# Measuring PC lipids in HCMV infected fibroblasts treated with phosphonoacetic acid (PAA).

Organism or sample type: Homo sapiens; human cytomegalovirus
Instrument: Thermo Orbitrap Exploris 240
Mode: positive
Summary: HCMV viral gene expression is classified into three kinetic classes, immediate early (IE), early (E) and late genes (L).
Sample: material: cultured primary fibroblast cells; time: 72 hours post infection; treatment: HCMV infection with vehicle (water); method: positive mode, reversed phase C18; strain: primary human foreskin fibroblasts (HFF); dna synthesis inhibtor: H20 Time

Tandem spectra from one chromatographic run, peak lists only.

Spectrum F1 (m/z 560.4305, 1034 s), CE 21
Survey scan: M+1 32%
peak_list <- data.frame(Mz = c(170.154, 185.121, 481.785, 518.449),
  relInt = c(100, 38, 37, 45))

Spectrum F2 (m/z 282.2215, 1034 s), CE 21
peak_list <- data.frame(Mz = c(51.645, 56.781, 62.387, 63.013, 64.699, 78.469, 87.397, 103.485, 116.774, 122.558, 125.639, 128.441, 135.248, 148.684, 158.261, 263.614, 282.222),
  relInt = c(4, 4, 4, 3, 4, 4, 4, 3, 4, 4, 4, 4, 4, 4, 3, 3, 100))

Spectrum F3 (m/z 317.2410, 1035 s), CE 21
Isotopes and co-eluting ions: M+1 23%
peak_list <- data.frame(Mz = c(55.012, 58.919, 102.128, 156.929, 167.061, 191.126),
  relInt = c(8, 7, 100, 8, 8, 7))

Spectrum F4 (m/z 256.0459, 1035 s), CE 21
peak_list <- data.frame(Mz = c(125.107, 194.009, 256.046),
  relInt = c(11, 60, 100))

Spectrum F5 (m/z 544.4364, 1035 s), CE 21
peak_list <- data.frame(Mz = c(64.977, 81.052, 90.052, 158.964, 227.084, 274.937, 327.172),
  relInt = c(51, 55, 52, 71, 100, 71, 53))

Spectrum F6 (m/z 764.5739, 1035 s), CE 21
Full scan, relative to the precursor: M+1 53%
peak_list <- data.frame(Mz = c(102.128, 764.574),
  relInt = c(100, 41))

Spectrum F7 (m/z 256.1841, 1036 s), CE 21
peak_list <- data.frame(Mz = c(125.107, 194.009, 256.184),
  relInt = c(1, 4, 100))

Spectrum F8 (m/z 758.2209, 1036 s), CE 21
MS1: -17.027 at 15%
peak_list <- data.frame(Mz = c(82.887, 104.085, 149.045, 167.055, 217.200, 221.084, 221.850, 225.043, 239.094, 261.106, 281.051, 287.314, 299.062, 341.019, 344.976, 355.070, 359.028, 415.037, 429.088, 503.106, 569.986, 758.221),
  relInt = c(2, 2, 8, 5, 3, 8, 3, 4, 6, 3, 13, 3, 29, 7, 3, 14, 9, 12, 9, 11, 3, 100))

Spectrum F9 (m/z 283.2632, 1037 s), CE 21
peak_list <- data.frame(Mz = c(63.020, 89.060, 107.133, 133.086, 143.130, 153.198, 194.800, 283.263),
  relInt = c(5, 9, 5, 5, 4, 5, 5, 100))

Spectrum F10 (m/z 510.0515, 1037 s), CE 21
peak_list <- data.frame(Mz = c(90.055, 102.128, 168.943, 184.034, 358.156),
  relInt = c(46, 100, 50, 46, 51))

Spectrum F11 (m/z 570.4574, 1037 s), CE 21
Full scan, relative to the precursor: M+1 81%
peak_list <- data.frame(Mz = c(89.060, 101.013, 133.086, 144.832, 177.112, 222.998, 225.879, 346.341, 371.227, 570.457),
  relInt = c(24, 19, 37, 20, 18, 14, 15, 18, 25, 100))

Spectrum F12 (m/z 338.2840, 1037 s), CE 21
peak_list <- data.frame(Mz = c(256.263, 303.306, 321.316, 338.286),
  relInt = c(76, 10, 10, 100))

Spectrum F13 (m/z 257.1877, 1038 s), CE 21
peak_list <- data.frame(Mz = c(51.957, 121.864, 167.175, 195.013, 196.005, 203.085, 212.029, 257.187),
  relInt = c(1, 1, 1, 2, 2, 5, 1, 100))

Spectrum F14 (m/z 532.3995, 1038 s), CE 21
peak_list <- data.frame(Mz = c(93.858, 142.123, 142.159, 200.808, 218.858, 413.267, 521.825),
  relInt = c(28, 100, 37, 34, 37, 30, 29))

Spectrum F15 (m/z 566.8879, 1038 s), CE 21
peak_list <- data.frame(Mz = c(64.977, 120.122, 124.094, 158.964, 202.090, 220.265, 283.283, 299.306, 300.308, 310.310, 310.330, 311.314, 327.336, 328.340, 364.658),
  relInt = c(51, 40, 41, 47, 77, 44, 87, 83, 72, 95, 91, 100, 67, 94, 55))

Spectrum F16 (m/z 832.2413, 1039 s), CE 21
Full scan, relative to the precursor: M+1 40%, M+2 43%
peak_list <- data.frame(Mz = c(115.926, 168.175, 197.177, 221.085, 239.095, 274.698, 281.050, 299.062, 355.069, 356.073, 357.908, 388.752, 415.038, 429.089, 832.238),
  relInt = c(6, 8, 5, 11, 7, 6, 9, 24, 61, 7, 6, 6, 7, 7, 100))

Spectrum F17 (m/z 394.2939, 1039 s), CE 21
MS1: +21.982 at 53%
peak_list <- data.frame(Mz = c(71.085, 75.021, 79.042, 126.858, 130.990, 134.953, 149.023, 150.027, 152.031, 195.123, 209.117, 273.054, 291.016, 355.105, 371.776, 394.297),
  relInt = c(42, 24, 24, 27, 24, 25, 33, 46, 24, 31, 100, 24, 25, 27, 31, 25))

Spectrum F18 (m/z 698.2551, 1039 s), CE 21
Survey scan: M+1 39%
peak_list <- data.frame(Mz = c(74.096, 97.928, 102.127, 103.064, 106.874, 123.164, 149.045, 201.103, 221.085, 235.893, 239.095, 295.105, 320.679, 347.761, 390.686, 479.975, 641.466, 698.256),
  relInt = c(22, 16, 23, 18, 17, 25, 18, 17, 35, 22, 44, 24, 18, 20, 21, 21, 19, 100))

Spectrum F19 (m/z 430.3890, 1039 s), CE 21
peak_list <- data.frame(Mz = c(53.989, 60.081, 64.977, 92.020, 98.984, 104.899, 106.964, 129.073, 158.964, 178.989, 185.112, 311.294, 355.052, 360.030, 430.389),
  relInt = c(6, 14, 14, 5, 5, 5, 5, 5, 100, 5, 5, 8, 5, 7, 11))

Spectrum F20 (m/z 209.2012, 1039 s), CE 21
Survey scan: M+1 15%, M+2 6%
peak_list <- data.frame(Mz = c(149.023, 167.034, 209.201),
  relInt = c(4, 1, 100))

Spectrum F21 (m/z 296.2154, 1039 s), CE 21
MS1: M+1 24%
peak_list <- data.frame(Mz = c(125.107, 207.185, 296.215),
  relInt = c(22, 47, 100))

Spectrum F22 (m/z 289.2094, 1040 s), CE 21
peak_list <- data.frame(Mz = c(88.112, 119.990, 125.987, 151.112, 186.904, 203.085, 217.086, 220.004, 234.885),
  relInt = c(100, 9, 11, 11, 11, 47, 10, 9, 10))

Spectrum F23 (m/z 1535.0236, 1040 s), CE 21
peak_list <- data.frame(Mz = c(169.236, 257.767, 312.859, 329.403, 394.141, 626.361, 1006.459),
  relInt = c(92, 100, 85, 92, 89, 100, 90))

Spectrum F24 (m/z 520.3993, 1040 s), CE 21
peak_list <- data.frame(Mz = c(67.029, 137.062, 216.904, 251.887, 258.921),
  relInt = c(81, 78, 80, 100, 78))

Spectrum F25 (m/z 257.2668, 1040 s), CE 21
peak_list <- data.frame(Mz = c(57.080, 62.013, 126.924, 135.906, 149.083, 178.995, 184.856, 195.013, 196.005, 257.267),
  relInt = c(1, 1, 1, 1, 1, 1, 1, 3, 2, 100))

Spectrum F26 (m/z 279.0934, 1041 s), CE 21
peak_list <- data.frame(Mz = c(57.070, 71.085, 149.023, 167.034, 279.093),
  relInt = c(6, 8, 100, 36, 15))

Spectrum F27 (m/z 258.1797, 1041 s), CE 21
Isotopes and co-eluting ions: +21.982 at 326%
peak_list <- data.frame(Mz = c(50.900, 55.015, 59.087, 71.016, 151.122, 178.166, 196.004, 258.179),
  relInt = c(3, 3, 3, 3, 3, 3, 13, 100))

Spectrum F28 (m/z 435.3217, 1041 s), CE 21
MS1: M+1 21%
peak_list <- data.frame(Mz = c(74.876, 88.112, 153.818, 390.963, 435.324),
  relInt = c(23, 23, 23, 23, 100))

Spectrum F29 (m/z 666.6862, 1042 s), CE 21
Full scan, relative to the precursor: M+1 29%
peak_list <- data.frame(Mz = c(78.887, 79.877, 84.941, 102.128, 127.940, 158.864, 310.311, 554.341, 565.566, 633.828, 666.687),
  relInt = c(6, 6, 6, 100, 6, 7, 10, 9, 19, 6, 23))

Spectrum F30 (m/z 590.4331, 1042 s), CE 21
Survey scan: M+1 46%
peak_list <- data.frame(Mz = c(91.997, 102.128, 103.131, 120.038, 132.013, 148.137, 185.155, 264.018, 272.911, 281.714, 295.961, 303.038, 307.292, 363.973, 573.051),
  relInt = c(41, 100, 51, 35, 40, 31, 35, 37, 36, 32, 35, 35, 32, 34, 35))

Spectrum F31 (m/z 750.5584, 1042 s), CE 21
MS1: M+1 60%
peak_list <- data.frame(Mz = c(88.112, 750.558),
  relInt = c(100, 56))

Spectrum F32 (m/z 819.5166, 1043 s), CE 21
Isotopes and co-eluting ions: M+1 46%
peak_list <- data.frame(Mz = c(110.057, 156.175, 167.870, 406.061, 540.564, 592.959, 631.145),
  relInt = c(58, 100, 56, 62, 65, 75, 63))

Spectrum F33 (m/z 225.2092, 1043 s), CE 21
peak_list <- data.frame(Mz = c(88.112, 100.112, 102.128),
  relInt = c(27, 82, 100))

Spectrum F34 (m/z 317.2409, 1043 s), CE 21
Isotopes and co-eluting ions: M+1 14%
peak_list <- data.frame(Mz = c(102.128, 157.082, 190.021, 194.101, 202.078, 266.045),
  relInt = c(100, 11, 12, 13, 53, 12))

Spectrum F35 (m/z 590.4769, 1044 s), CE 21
peak_list <- data.frame(Mz = c(102.128, 108.882, 190.934, 202.078, 573.993),
  relInt = c(100, 17, 14, 86, 18))

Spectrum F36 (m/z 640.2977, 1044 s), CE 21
peak_list <- data.frame(Mz = c(85.921, 102.128, 103.131, 111.875, 202.077, 420.711, 427.979, 538.536),
  relInt = c(18, 100, 28, 21, 100, 18, 19, 27))

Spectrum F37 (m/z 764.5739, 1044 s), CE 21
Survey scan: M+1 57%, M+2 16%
peak_list <- data.frame(Mz = c(102.128, 764.574),
  relInt = c(100, 35))

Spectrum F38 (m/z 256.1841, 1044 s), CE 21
peak_list <- data.frame(Mz = c(125.107, 194.009, 202.078, 256.184),
  relInt = c(1, 4, 1, 100))

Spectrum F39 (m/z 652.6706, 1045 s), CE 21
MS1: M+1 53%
peak_list <- data.frame(Mz = c(88.112, 141.180, 202.078, 221.104, 252.080, 307.312, 395.849, 544.892, 565.567, 652.673),
  relInt = c(100, 7, 31, 7, 7, 6, 8, 7, 13, 35))

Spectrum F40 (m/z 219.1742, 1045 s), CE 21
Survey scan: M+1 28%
peak_list <- data.frame(Mz = c(114.977, 142.956, 166.058, 191.845, 202.078, 219.174),
  relInt = c(2, 2, 2, 2, 11, 100))

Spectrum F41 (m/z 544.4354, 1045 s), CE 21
peak_list <- data.frame(Mz = c(153.852, 202.077, 203.085, 272.715, 503.352),
  relInt = c(15, 100, 21, 16, 18))

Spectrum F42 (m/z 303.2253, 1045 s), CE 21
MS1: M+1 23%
peak_list <- data.frame(Mz = c(88.112, 102.128, 114.030, 202.078),
  relInt = c(14, 100, 9, 41))

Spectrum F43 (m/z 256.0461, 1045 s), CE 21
peak_list <- data.frame(Mz = c(125.107, 194.009, 202.078, 256.046),
  relInt = c(9, 58, 10, 100))

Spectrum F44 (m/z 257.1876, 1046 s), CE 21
peak_list <- data.frame(Mz = c(87.075, 88.076, 194.009, 195.012, 196.006, 200.062, 210.998, 257.188),
  relInt = c(1, 1, 1, 3, 1, 1, 1, 100))

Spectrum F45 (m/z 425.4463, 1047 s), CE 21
peak_list <- data.frame(Mz = c(71.907, 72.034, 134.008, 254.916, 330.805),
  relInt = c(98, 89, 92, 91, 100))

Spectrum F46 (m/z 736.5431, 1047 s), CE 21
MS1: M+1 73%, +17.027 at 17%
peak_list <- data.frame(Mz = c(94.065, 108.972, 154.045, 405.890, 551.328, 607.390, 663.452, 736.542),
  relInt = c(3, 3, 3, 3, 11, 13, 14, 100))

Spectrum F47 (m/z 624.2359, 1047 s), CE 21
peak_list <- data.frame(Mz = c(88.112, 100.946, 115.132, 132.044, 565.567, 624.236),
  relInt = c(100, 7, 7, 7, 23, 26))

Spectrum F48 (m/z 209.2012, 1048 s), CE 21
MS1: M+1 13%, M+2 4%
peak_list <- data.frame(Mz = c(149.023, 167.034, 209.201),
  relInt = c(4, 1, 100))

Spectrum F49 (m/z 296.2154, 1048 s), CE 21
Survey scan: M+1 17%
peak_list <- data.frame(Mz = c(125.107, 207.186, 296.216),
  relInt = c(21, 43, 100))

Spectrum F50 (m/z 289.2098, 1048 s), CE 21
peak_list <- data.frame(Mz = c(64.076, 74.940, 88.112, 107.110, 280.063),
  relInt = c(10, 10, 100, 13, 12))

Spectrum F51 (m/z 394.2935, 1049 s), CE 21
peak_list <- data.frame(Mz = c(105.081, 149.024, 150.027, 151.027, 209.118, 287.219, 288.229, 394.298),
  relInt = c(33, 39, 80, 46, 100, 31, 31, 41))
